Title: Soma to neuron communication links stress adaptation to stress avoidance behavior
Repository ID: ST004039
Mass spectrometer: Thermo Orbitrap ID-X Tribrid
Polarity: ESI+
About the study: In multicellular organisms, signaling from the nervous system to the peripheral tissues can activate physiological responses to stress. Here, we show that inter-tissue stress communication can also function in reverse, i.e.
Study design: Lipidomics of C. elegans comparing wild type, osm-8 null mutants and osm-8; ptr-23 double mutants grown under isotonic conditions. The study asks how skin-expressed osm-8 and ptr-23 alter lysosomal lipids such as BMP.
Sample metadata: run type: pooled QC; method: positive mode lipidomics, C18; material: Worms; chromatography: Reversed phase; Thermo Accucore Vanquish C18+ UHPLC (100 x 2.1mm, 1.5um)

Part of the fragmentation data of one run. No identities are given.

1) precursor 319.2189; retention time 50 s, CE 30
63.5955 1758
64.2000 1780
66.1602 1606
102.0913 2676
141.2145 1754
219.1313 2786
319.2215 10000

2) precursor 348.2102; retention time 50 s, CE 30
158.1761 2368
184.1700 9263
185.1286 2900
185.1727 10000
314.7894 2507

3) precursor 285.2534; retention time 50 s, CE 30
94.0719 6870
123.0805 7326
123.1164 7230
130.1232 8919
141.0910 9021
198.1235 10000
232.2769 9427

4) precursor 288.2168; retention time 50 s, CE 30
54.9233 3287
60.0808 4433
85.0279 3258
88.0758 7390
106.0860 10000
111.0047 3810
113.0597 4027
128.0704 6002
128.1076 3495
135.1164 4240
165.8010 3255
227.1987 3795
270.2065 3898
288.2173 4323

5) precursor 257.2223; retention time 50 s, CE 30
69.0701 3928
99.0802 4030
102.0912 6303
113.0962 7523
123.1168 7950
125.0973 4509
127.0755 4658
139.1109 5388
159.0800 3855
171.1016 5108
198.1239 10000
199.1797 7862
221.1536 3957
239.2223 3508

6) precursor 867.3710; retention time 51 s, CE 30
184.0739 708
453.1671 10000
454.1703 652

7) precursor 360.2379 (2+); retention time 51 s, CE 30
88.0757 1952
102.0910 3845
123.1166 1914
140.1436 672
155.0708 663
202.1067 1638
212.1651 1208
220.1177 6807
312.7145 3157
341.2429 824
362.7590 10000
363.2594 1249
541.3479 1759
585.3740 1381

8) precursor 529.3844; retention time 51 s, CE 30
85.0748 1183
102.0915 3674
115.0861 1899
119.0858 3047
146.1173 1177
184.1703 2352
201.9793 1062
223.7663 1110
227.1261 1061
228.1949 2467
385.2691 2135
529.3883 10000

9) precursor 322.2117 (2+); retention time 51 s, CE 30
100.1117 4836
102.0913 8438
108.3731 2399
123.1167 3696
193.1386 7559
215.1521 4478
216.1242 3948
260.1490 3281
263.0794 3015
272.1685 6294
281.3109 2244
310.3607 2822
322.2087 10000
460.2536 3406

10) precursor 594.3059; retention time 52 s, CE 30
183.0915 10000

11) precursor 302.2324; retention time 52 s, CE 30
60.0808 3335
83.0854 1737
85.0283 6909
88.0757 4897
100.1121 4270
102.0914 4331
113.0964 2108
116.9607 2124
170.1173 2410
185.8540 1895
246.1322 1958
302.2327 10000

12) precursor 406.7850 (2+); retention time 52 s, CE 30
102.0912 9302
123.1169 2474
134.9104 721
146.1173 2993
184.0728 804
202.1084 1000
215.1525 792
220.2152 722
284.1843 992
356.7444 1694
406.7854 10000
585.3759 1469
629.3997 4956
630.4072 1919

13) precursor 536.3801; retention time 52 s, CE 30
110.9064 1183
161.9062 1030
184.0738 2637
184.1699 3350
209.0599 2080
436.2911 1487
457.3347 1091
536.3817 10000

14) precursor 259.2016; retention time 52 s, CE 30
59.0491 8689
72.0807 5229
86.0960 6609
100.0058 4181
113.0956 3921
123.1175 4556
203.0627 10000

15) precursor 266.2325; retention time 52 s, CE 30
60.0807 10000
248.2014 543

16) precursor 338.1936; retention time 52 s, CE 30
72.9008 7114
88.1118 7710
109.1012 7271
123.1172 7026
148.1120 7119
172.8852 5840
230.1405 8281
244.2016 5693
321.2429 10000

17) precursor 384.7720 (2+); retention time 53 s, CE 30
81.0698 451
102.0911 10000
123.1166 1741
128.1071 436
202.1072 983
234.1776 769
284.1847 633
384.7719 7139
585.3744 5015
586.3773 1458

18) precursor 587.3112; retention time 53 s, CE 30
173.1071 10000

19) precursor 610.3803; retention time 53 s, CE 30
123.1173 1740
166.1599 676
184.0740 867
184.1693 3955
256.1406 963
261.2825 483
284.1429 520
296.1715 1774
298.2013 3032
396.2593 5278
437.0325 553
510.2943 1339
610.3808 10000

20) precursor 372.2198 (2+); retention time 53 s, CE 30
86.0962 3684
88.1121 5522
102.0909 10000
123.1170 7500
159.0651 2747
193.1387 6602
199.1807 4695
216.1235 7407
218.8796 2410
265.1603 6372
360.1662 2710
372.2227 3062
446.2402 2666
560.2726 2446

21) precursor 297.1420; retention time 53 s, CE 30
109.0654 2620
109.1013 3174
123.0803 2725
133.0653 5674
135.1168 3074
137.0968 3584
141.0908 3059
297.1411 10000

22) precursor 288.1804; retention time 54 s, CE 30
99.0807 4033
105.1054 3662
106.0861 10000
111.0804 3660
128.0708 3831
128.1075 3523
135.1168 3955
153.1287 5898
193.1389 4263
193.1599 5684
211.1689 4253
288.1794 3857

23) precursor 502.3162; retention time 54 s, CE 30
88.1119 10000

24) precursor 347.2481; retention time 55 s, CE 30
64.8147 385
77.3905 406
79.6375 397
85.7392 447
92.5039 373
188.0141 370
258.3925 423
347.2490 10000

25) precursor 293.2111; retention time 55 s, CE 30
70.9084 4225
139.1114 3789
241.7586 3625
293.2133 10000

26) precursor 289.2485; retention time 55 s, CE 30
125.0965 2961
169.0856 5186
195.1850 5146
213.1976 5708
253.2279 3535
271.2394 4761
289.2506 10000

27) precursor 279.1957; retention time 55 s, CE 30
149.0235 4492
185.1331 2000
279.1918 10000

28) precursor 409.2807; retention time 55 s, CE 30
56.0415 856
95.0859 840
194.2369 897
196.0724 4370
252.1341 2388
253.1309 1638
256.2128 975
269.1606 1912
309.1911 4441
409.2793 10000

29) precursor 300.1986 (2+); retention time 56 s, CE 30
81.0696 757
102.0911 8125
123.1166 6162
159.0647 1542
193.1384 10000
193.6401 2191
202.1070 1959
216.1229 6606
300.1983 6196
302.1961 4980
303.1982 677
345.2379 634
416.2288 3071
538.3380 764

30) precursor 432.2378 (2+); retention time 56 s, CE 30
102.0911 4792
119.0853 10000
120.0887 6357
121.0919 1689
123.1164 2954
135.0802 3264
136.0835 2487
202.1069 3716
334.7276 3135
434.7786 3999
435.2827 2338
485.2852 1478
585.3729 1862
685.3912 1694

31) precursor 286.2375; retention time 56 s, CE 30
133.0757 5122
286.2372 10000

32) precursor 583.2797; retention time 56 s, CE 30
169.0761 10000
261.9726 740
286.3508 629

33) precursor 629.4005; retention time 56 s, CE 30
102.0913 7125
147.0690 4913
184.1698 10000
202.1077 5477
214.1801 6496
224.9057 5833
246.1341 8213
255.9551 4761
310.0581 5056
629.4001 9592

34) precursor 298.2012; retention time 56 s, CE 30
112.1116 3582
121.1016 3640
166.1583 4473
269.9694 3362
298.2042 10000

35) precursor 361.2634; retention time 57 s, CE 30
102.0931 1234
153.1955 1191
228.9459 956
361.2678 10000

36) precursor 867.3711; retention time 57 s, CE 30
184.0728 2357
363.1842 439
453.1670 10000
493.1603 432
813.9344 439

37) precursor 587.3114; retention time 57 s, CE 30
173.1070 10000
174.1104 6963
175.1145 1268

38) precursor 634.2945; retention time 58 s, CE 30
163.0328 1301
184.0733 2922
195.9399 675
220.0901 10000
481.2487 781

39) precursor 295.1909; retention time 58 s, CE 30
121.1004 568
133.0647 4211
149.0232 10000
149.1328 710
295.1882 3159

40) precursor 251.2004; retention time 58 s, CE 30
69.0701 6379
95.0866 4847
109.1010 9624
111.0797 7195
127.1116 10000
135.1169 9294
137.1324 7490
147.1161 6165
191.1795 6669
210.0065 5162
233.1570 6032

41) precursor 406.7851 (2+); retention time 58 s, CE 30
88.1118 1132
102.0910 4814
105.3486 1014
117.1206 1171
123.1169 2529
146.1181 2242
256.1903 1190
299.6338 982
334.7270 2023
356.7419 1737
406.7854 10000
485.2812 1215
585.3678 1090
629.4010 3032

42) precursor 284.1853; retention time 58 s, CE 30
146.9427 3347
166.1600 3599
253.8615 3950
284.1857 10000

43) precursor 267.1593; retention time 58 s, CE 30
71.9414 4624
100.0018 4319
123.0812 6538
133.1017 4905
159.8555 4265
163.1485 4983
249.1853 10000

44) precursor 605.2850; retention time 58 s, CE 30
119.0857 508
191.0813 10000

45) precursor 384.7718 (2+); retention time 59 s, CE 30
102.0911 4207
123.1164 1409
184.1694 709
193.1384 988
202.1075 860
234.1772 1599
284.1854 581
284.6833 901
314.7125 714
334.7275 4270
335.2288 1709
384.7719 10000
585.3745 2477
586.3760 687

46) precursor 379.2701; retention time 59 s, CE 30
58.2609 987
75.2853 1001
196.0723 2015
200.6162 1074
304.9507 906
379.2707 10000

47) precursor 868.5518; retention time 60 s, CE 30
102.0912 1909
184.0732 2769
184.1702 1718
202.1077 1073
284.1865 1987
285.1833 726
385.2714 1331
453.1662 2312
454.1696 2844
467.3452 750
485.2884 1442
567.3636 1187
668.4521 1127
868.5530 10000

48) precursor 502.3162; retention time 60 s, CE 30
88.1119 10000

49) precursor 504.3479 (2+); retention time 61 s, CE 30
123.1165 2142
140.1432 2188
202.1080 1479
284.1859 997
334.7279 4001
335.2303 1559
341.2433 2218
375.7698 481
485.2836 862
504.3474 10000
585.3781 1313
706.5118 526
824.5259 2443
825.5353 1011

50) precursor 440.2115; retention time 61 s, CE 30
88.1124 521
109.1015 421
199.9152 338
440.2110 10000

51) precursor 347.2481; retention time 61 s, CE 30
113.0961 10000
118.8875 6327
337.1091 7449

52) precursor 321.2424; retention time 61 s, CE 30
109.1011 7251
111.0799 3723
113.0601 3979
121.1011 4421
123.1165 3840
151.1120 3835
175.0771 4099
198.1448 3076
321.2443 10000

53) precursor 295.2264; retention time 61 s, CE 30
133.0648 2367
149.0231 10000

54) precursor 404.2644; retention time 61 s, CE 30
88.1119 8970
105.0699 10000
113.0593 3035
114.9977 3000
178.9655 2852
224.7977 2986

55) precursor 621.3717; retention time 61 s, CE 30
84.0807 735
184.0726 725
184.1693 10000
185.1724 3481
202.9924 775
298.2013 1621
299.2070 1230
356.6858 638
468.3507 1272
575.4489 719

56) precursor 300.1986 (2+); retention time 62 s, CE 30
85.0647 1648
123.1164 4375
143.0940 5190
159.0655 1808
183.1374 1350
193.1385 6074
202.1073 2734
216.1230 4131
245.1507 1611
250.1542 10000
250.6570 3284
300.1987 3906
302.1977 2013
459.2693 2988

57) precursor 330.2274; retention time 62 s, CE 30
57.0697 1519
69.0698 5303
83.0855 2109
85.0283 3962
88.0754 9243
98.9844 1092
125.1325 2551
188.0917 2883
206.1020 10000
330.2237 9824

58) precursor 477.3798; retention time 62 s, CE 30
102.1275 10000

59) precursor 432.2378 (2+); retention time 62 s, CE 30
119.0853 10000
120.0886 6021
121.0923 1779
123.1168 552
135.0803 3589
136.0836 2335
137.0853 875
202.1078 731
334.7280 1594
335.2302 648
376.2592 3186
434.7814 1351
435.2005 677
435.2819 660

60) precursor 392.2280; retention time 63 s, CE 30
88.1117 443
376.2592 10000

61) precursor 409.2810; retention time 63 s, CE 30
72.9131 8047
93.0648 7783
101.0596 8711
118.1040 8311
377.0162 10000

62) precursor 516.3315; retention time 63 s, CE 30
102.1275 10000

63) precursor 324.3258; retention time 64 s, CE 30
95.0852 654
123.0803 539
324.3271 10000

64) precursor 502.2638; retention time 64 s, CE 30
88.1120 10000

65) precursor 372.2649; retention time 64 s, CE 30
85.0647 1329
88.1118 2908
97.1127 1534
123.1171 1760
232.1449 3389
272.1764 4211
372.2646 10000

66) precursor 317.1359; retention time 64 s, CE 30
102.0913 5747
206.0595 1984
317.1374 10000

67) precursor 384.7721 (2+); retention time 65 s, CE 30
88.1119 1214
102.0911 3521
123.1166 1151
169.0828 578
193.1373 600
234.1782 1611
284.6836 2020
314.7123 1342
331.2665 626
334.7287 5605
335.2283 1047
384.7714 10000
585.3702 2517
628.4157 691

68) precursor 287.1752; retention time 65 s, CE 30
133.0762 2109
137.1330 691
147.1124 656
194.8624 644
287.1750 10000

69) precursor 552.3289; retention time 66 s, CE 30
69.9898 1952
104.1071 6675
138.0911 5698
184.0738 10000

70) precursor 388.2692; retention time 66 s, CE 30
88.1119 2065
184.1696 10000
281.0122 977
332.1329 1165

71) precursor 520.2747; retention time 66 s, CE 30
106.0860 1145
113.0595 10000
438.1970 483

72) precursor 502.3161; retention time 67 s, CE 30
88.1120 10000

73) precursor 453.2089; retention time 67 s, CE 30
252.1493 1040
283.1149 4541
298.2057 1415
299.2060 3983
381.1883 3816
453.2144 10000

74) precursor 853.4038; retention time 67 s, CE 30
92.8955 547
153.0091 457
184.0732 2903
398.4553 478
437.1928 5288
438.1975 9482
439.1986 10000
440.2025 3220

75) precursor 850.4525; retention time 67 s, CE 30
437.1932 10000

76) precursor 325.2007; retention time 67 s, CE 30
123.0801 7836
325.1980 10000

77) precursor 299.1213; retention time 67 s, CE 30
88.0231 883
216.1230 1639
217.1258 1997
281.1107 10000

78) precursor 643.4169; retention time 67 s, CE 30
86.0561 1266
116.1066 2173
184.0751 1527
216.1234 4680
228.1951 2698
298.2025 5986
357.2428 1520
499.3034 2463
643.4185 10000

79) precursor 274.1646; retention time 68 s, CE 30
113.0595 8091
113.0961 10000
116.0691 4441
119.1368 4349
169.1236 5051
207.0638 4475
211.1325 5668
221.1174 6779
239.1295 6336

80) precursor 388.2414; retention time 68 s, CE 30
88.1121 6953
125.8401 3027
184.1695 10000
187.1793 2893
332.1343 4065

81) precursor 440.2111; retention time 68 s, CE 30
62.5862 558
84.5734 515
87.7925 558
89.7710 482
117.6388 528
440.2078 10000

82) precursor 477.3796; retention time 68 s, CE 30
102.1275 10000

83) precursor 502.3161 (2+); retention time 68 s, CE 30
113.0597 1357
119.0860 907
123.1170 1165
140.1431 2153
202.1080 1447
312.7159 1066
334.7285 2671
341.2444 1448
353.7536 2197
454.3078 1791
504.3482 10000
504.8488 7651
505.3550 1042
585.3723 1186

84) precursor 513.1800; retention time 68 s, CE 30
100.1121 7485
102.0914 4958
119.0850 3845
123.1165 2893
124.9910 4722
185.0122 7856
233.0480 4048
259.0641 5142
277.0743 5933
453.1579 8389
460.8081 2323
471.1650 3215
513.1785 10000

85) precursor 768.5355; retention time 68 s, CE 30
102.0910 1093
184.0734 7739
184.1692 6006
279.6981 976
289.1866 967
346.7921 1111
376.2601 1182
385.2727 1406
437.1968 1484
467.3501 3232
668.4605 1226
768.5400 10000

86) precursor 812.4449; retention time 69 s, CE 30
103.2448 1072
103.3480 969
111.7747 817
172.6729 912
184.0735 3022
398.2419 10000
399.2453 8926
399.5492 1143

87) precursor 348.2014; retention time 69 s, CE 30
132.9857 9707
213.9393 10000
260.2023 9419
281.1589 9170

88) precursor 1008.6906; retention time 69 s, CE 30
184.0743 2413
184.1697 3162
341.2403 1591
423.3262 1705
877.3441 1246
1008.6885 10000

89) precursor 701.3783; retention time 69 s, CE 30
117.0602 1683
173.1701 1724
184.0737 10000
287.1760 6572
437.1972 2209

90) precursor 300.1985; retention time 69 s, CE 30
110.6078 7856
111.0966 10000
271.3164 8296

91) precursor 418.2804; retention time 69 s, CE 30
119.0852 10000
120.0886 9307
121.0920 2520
